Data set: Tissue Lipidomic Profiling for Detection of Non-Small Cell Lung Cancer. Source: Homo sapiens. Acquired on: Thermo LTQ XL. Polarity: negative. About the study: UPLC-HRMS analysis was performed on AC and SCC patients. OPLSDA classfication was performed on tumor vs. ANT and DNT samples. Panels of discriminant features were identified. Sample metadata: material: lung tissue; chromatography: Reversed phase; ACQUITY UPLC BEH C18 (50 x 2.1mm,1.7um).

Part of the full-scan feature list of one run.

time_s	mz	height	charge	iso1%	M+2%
847	223.0273	1.1e5	-	-	-
847	658.5914	1.0e5	-	-	-
847	1097.7620	8.8e4	1	65	-
847	659.5954	7.2e4	-	-	-
847	146.0345	4.5e4	-	-	-
847	724.9097	4.2e4	-	-	-
847	700.9073	3.7e4	-	-	-
848	834.6382	3.7e5	1	61	-
848	700.6001	2.3e5	1	53	-
848	758.6079	1.7e5	1	38	-
848	814.6312	1.2e5	1	51	-
848	727.6196	1.1e5	-	-	-
848	1083.7616	6.5e4	-	-	-
848	817.6432	6.3e4	-	-	-
848	730.6395	4.3e4	-	-	-
848	204.9558	4.2e4	-	-	-
848	135.0185	3.8e4	-	-	-
849	1071.7466	9.1e4	1	67	-
849	215.0196	5.8e4	-	-	-
849	228.0152	4.0e4	-	-	-
850	870.7026	4.7e5	1	49	-
850	943.7185	4.7e4	-	-	-
850	939.6920	4.4e4	-	-	-
850	763.5302	3.6e4	-	-	-
851	652.6241	4.3e5	1	42	10
851	836.6519	1.8e5	1	56	-
851	978.7520	1.4e5	1	59	-
851	704.6549	1.1e5	1	55	-
851	1028.7681	7.2e4	-	-	-
851	787.6350	6.2e4	-	-	-
851	797.6535	4.2e4	-	-	-
851	213.9884	4.0e4	-	-	-
853	746.6265	1.8e5	1	47	-
853	952.7363	1.5e5	1	52	-
853	148.0137	5.8e4	-	-	-
853	1084.7659	5.6e4	-	-	-
853	587.5036	5.0e4	-	-	-
853	843.6656	4.6e4	-	-	-
853	140.0104	4.4e4	-	-	-
853	126.0181	3.7e4	-	-	-
